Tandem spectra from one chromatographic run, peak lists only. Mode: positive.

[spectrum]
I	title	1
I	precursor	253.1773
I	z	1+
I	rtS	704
221.1512|100
224.9374|26
206.9279|23
98.9842|21
238.9423|19
84.9595|16
90.9766|13
160.9232|10
208.9772|9
188.9186|7
238.9926|6
178.9325|5

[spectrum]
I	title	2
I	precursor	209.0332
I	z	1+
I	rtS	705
84.9596|100
162.9987|32
102.9701|16
144.9904|12
177.0096|7
98.9867|6
120.9808|4
181.0083|4

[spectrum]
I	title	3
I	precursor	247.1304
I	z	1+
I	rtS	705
247.1286|100
232.9271|53
158.9274|26
84.9594|23
204.9333|22
233.0429|20
182.9016|17
219.0236|17
176.9379|16
189.0155|14
184.9128|14
200.9457|12
218.9550|11
186.9268|10
219.0885|7
203.0319|7
202.9217|7
183.9108|7
232.9740|6
185.9082|6
214.9589|6
222.9433|5
214.9170|5
218.9119|5
182.9370|5
171.0060|4
187.0265|4
201.9236|4
201.0146|4
175.0671|3
214.9995|3
55.9341|3
217.9518|3

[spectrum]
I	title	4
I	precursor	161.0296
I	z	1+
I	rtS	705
115.0145|100
129.0302|92
127.0345|42
132.9585|17
96.9375|17
133.0247|17
146.9720|15
113.0187|14
114.9481|12
147.0410|10
159.0129|9
147.0181|8
119.0187|6

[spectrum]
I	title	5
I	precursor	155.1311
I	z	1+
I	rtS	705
113.0187|100
141.0133|54
108.9590|13
60.0809|13
106.9434|12
127.0344|11
99.0032|11
123.0032|8
95.0082|7

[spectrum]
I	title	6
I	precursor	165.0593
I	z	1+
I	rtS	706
84.9596|100
102.9702|15
120.0200|15
106.9637|13
104.9482|13
134.9965|7
116.9858|7
121.0165|7
120.9806|5

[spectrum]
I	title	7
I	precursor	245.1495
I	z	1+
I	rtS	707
245.1501|100
183.9118|32
217.9536|21
201.9225|16
231.9696|12
213.9587|11
199.9439|10
157.0972|10
203.9385|9
231.0477|5
185.9272|5
198.9851|4
219.9308|4
84.9597|3
217.0323|3
227.1830|3
213.0424|2
168.9252|2
167.9180|2
230.9548|2
186.9360|2
181.9347|2
183.9492|2
213.0017|1
199.0226|1
212.9465|1

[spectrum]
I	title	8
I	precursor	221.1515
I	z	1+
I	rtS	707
221.1520|100
90.9765|78
106.0862|27
84.9597|25
175.0281|11
192.9816|11
203.0646|6
207.0100|6
206.9301|4
172.1158|4
116.0526|3

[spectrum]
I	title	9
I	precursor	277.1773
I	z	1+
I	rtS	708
277.1759|100
217.0750|17
235.0845|6
262.9280|5
84.9595|4
199.0638|3
248.9386|3
262.9846|3
263.9394|3
231.0948|3
249.9352|3
165.0488|3
231.0499|2
231.9258|2
220.9018|2
219.0957|2
88.0218|2
232.9231|1
169.0954|1
167.0671|1

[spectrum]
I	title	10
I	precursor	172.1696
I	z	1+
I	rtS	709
159.0129|100
158.0170|14
130.9817|13
96.9625|11
116.9660|10
172.1697|9
144.9973|8
156.9971|6
80.9450|5

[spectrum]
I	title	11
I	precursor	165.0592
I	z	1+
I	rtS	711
84.9596|100
120.0200|15
102.9701|14
104.9484|14
106.9637|13
134.9962|7
116.9858|7
121.0164|7
120.9808|5

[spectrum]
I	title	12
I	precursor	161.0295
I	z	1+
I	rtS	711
129.0302|100
115.0145|99
127.0345|46
133.0249|20
96.9375|18
132.9584|18
113.0188|15
146.9723|14
147.0405|12
114.9482|11
147.0173|9
159.0130|7
119.0158|7

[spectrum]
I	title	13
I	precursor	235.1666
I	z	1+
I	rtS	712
207.0540|100
163.0277|47
189.0431|40
119.0020|17
145.0163|15
100.9909|15
84.9599|10
179.1067|8
181.0381|7
56.9649|6
172.1156|5
221.0704|5
207.0101|4
225.0661|4
90.9765|4
203.0606|4

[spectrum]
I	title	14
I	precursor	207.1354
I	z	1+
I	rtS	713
207.1369|100
160.9600|73
98.9593|69
84.9594|49
178.9557|49
192.9678|42
142.9490|39
146.9674|28
164.9784|23
165.0077|19
146.9967|13
177.9573|12
179.9562|10
161.0110|10
128.9578|10
193.9712|9
161.9615|8
143.9513|7
183.0197|7
174.9935|7
147.1165|7
163.9740|7
142.9270|6
84.9296|6
149.0611|6
128.9859|6
178.9887|6
145.9648|6
175.0264|5
193.0349|5
102.9698|5
190.0332|5
85.9514|5
165.9775|5
162.0095|5
147.0832|4

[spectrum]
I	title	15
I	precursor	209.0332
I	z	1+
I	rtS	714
84.9596|100
162.9991|33
102.9701|15
144.9903|12
98.9865|7
177.0093|6
181.0077|5

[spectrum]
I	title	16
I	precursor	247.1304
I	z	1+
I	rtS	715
247.1285|100
232.9276|50
158.9276|27
84.9597|25
204.9339|20
219.0231|20
233.0425|19
219.0903|17
176.9382|15
182.9018|14
189.0172|13
186.9230|12
184.9128|11
200.9493|10
218.9533|10
222.9443|7
214.9606|7
237.1003|7
183.9120|7
214.9179|5
155.0162|5
201.0131|5
203.0351|5
202.9197|5
232.9747|5
182.9371|5
168.9255|4
187.0290|4
215.0888|4
204.9713|4
185.9092|4
186.9616|4
113.0704|4
171.0060|3
219.9471|3
215.0029|3

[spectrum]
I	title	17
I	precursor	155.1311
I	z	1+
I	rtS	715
113.0187|100
141.0132|56
108.9589|13
106.9435|13
60.0809|13
123.0029|10
127.0343|10
99.0031|9
95.0082|6

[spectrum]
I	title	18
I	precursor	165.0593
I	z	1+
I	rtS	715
84.9596|100
120.0199|16
102.9701|15
106.9636|14
104.9481|13
134.9962|8
121.0163|7
116.9857|7
120.9807|6

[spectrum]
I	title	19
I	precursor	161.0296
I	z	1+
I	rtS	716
115.0146|100
129.0303|96
127.0346|44
133.0249|19
132.9586|17
113.0189|16
96.9376|16
146.9723|15
147.0405|12
114.9484|12
147.0172|8
159.0134|7
119.0155|6

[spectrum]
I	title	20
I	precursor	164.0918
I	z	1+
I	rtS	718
104.9633|100
119.0188|75
99.9351|60
117.9458|53
88.9684|41
132.9582|31
101.0083|28
150.9687|23
90.9476|22
72.9371|22
131.9614|19
74.9528|19
105.9348|19
118.9425|16
122.9738|15
68.9821|12
87.9715|12
149.9729|12
135.9566|11
56.9424|11
86.9529|11
137.0293|9
86.9926|9
102.9475|9
118.9798|5
123.9455|5
103.9665|5
89.9398|5
55.9348|5
133.0349|5
105.0028|5
55.9456|5
88.9323|4
136.9534|4

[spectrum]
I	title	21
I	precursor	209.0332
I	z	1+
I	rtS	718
84.9596|100
162.9990|29
102.9701|15
144.9904|11
98.9865|6
177.0083|6
181.0066|4

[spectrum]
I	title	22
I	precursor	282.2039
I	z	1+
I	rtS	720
250.1775|100
282.2075|87
236.9230|10
119.0862|5
254.9324|5
235.9110|5
219.1747|5
251.1809|5
84.9598|5

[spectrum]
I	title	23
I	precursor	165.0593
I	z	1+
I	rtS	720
84.9596|100
120.0198|17
102.9701|16
106.9636|14
104.9480|14
134.9962|8
121.0163|8
116.9856|7
120.9806|6
138.0304|4

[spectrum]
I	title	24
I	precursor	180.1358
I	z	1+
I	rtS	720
84.9596|100
102.9701|16
134.9964|11
116.9857|10
120.9807|4

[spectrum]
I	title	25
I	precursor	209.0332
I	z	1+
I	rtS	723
84.9597|100
162.9989|29
102.9701|15
144.9906|12
98.9865|6
177.0109|5
181.0065|4

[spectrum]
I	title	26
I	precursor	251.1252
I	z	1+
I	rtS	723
251.1239|100
205.1197|68
206.9794|64
236.9908|43
98.9840|35
205.0099|23
188.9680|22
218.9816|19
219.0490|11
84.9594|9
192.9637|8
220.9942|6
174.9542|5
206.9383|5
191.0601|4
204.9298|4
204.9694|4
222.9390|4
219.1328|4
222.9816|4
186.9991|3
219.0199|3
207.9779|3
158.9270|3
130.9088|3

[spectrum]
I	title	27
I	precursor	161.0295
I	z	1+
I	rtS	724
115.0145|100
129.0301|96
127.0345|42
133.0249|20
132.9583|18
146.9724|16
96.9375|16
113.0187|14
147.0412|13
114.9480|11
147.0175|9
159.0135|7
119.0184|5

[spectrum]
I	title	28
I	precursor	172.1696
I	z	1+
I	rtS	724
159.0130|100
158.0171|14
130.9817|13
116.9661|10
96.9626|10
172.1701|8
144.9974|8
156.9974|6
80.9451|5

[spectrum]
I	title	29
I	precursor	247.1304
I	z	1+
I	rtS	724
247.1281|100
232.9275|40
158.9275|21
84.9596|20
219.0248|19
233.0444|16
204.9332|16
200.9466|13
182.9017|13
176.9383|12
184.9111|10
189.0166|9
219.0892|8
186.9264|8
218.9531|8
183.9120|8
202.9216|8
203.0320|6
214.9182|6
113.0703|6
214.9611|6
182.9376|5
215.0926|4
222.9440|4
201.0124|4
232.9747|4
201.9254|3
186.9615|3
102.9700|3
168.9215|3
171.0073|3
175.0637|3
199.9416|3
194.9456|3
187.0269|3
229.2355|3

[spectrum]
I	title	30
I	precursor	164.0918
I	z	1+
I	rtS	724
104.9632|100
119.0187|71
99.9349|67
117.9457|60
88.9682|42
132.9581|33
101.0082|28
150.9687|25
72.9370|24
90.9476|23
131.9613|21
105.9346|20
74.9527|20
118.9426|16
122.9736|15
149.9726|15
87.9713|13
56.9423|12
135.9565|12
68.9821|11
86.9528|10
137.0290|10
86.9925|8
102.9474|8
118.9793|6
103.9662|6
123.9453|6
89.9397|5
55.9347|5
133.0342|5
136.9534|5
88.9326|5
105.0029|5
55.9453|4
100.9316|4

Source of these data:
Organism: Mus musculus
Instrument: Q Exactive HF
Study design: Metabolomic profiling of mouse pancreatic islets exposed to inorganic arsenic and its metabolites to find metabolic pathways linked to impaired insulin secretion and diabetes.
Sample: material: pancreatic islets
Title: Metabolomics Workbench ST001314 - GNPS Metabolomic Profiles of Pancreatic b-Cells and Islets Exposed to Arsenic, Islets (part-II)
